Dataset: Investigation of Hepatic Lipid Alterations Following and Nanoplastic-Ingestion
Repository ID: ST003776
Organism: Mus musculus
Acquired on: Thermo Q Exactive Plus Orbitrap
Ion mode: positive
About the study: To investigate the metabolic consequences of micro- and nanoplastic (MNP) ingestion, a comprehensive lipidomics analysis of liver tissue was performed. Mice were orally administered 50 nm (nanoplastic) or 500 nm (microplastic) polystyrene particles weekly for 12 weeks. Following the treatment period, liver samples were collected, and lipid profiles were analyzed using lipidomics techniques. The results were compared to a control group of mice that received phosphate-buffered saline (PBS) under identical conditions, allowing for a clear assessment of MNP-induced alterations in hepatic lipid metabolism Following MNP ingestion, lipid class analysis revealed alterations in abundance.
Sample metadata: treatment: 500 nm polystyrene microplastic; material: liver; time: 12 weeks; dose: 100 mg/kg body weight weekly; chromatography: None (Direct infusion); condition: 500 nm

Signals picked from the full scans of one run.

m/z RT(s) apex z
387.2345 662 1.4e4 -
383.2063 662 4.6e4 -
391.2110 663 8.0e4 -
384.7720 663 3.2e4 -
416.2672 663 2.1e4 -
420.2588 663 1.2e4 -
417.2886 663 1.2e4 -
402.1908 664 3.1e4 -
385.2068 664 1.4e4 -
418.3160 664 2.6e4 -
407.2403 665 3.0e4 -
429.2327 665 1.5e4 -
427.3779 665 1.5e5 1
381.2400 665 4.1e4 -
421.2711 665 2.1e4 -
396.2589 665 1.5e4 -
399.2462 666 7.4e4 -
408.2516 666 5.0e4 -
388.3166 666 4.4e4 -
408.3088 666 3.6e4 -
407.3364 666 2.4e4 -
399.2579 666 1.4e4 -
414.4302 666 1.3e4 -
407.1313 666 2.4e4 -
383.2063 667 3.8e4 -
394.2434 667 2.6e4 -
428.2128 667 1.8e4 -
414.3940 667 1.3e4 -
407.2150 667 1.2e4 -
418.2208 668 4.0e4 -
421.1830 668 3.9e4 -
428.3734 668 2.3e4 -
383.3308 668 9.7e3 -
385.1641 668 8.5e3 -
381.2313 668 1.3e4 -
400.3056 669 4.2e4 -
388.3324 669 2.4e4 -
400.2901 669 1.3e4 -
383.3153 669 8.7e3 -
390.3209 670 1.5e4 -
394.3525 672 3.1e4 -
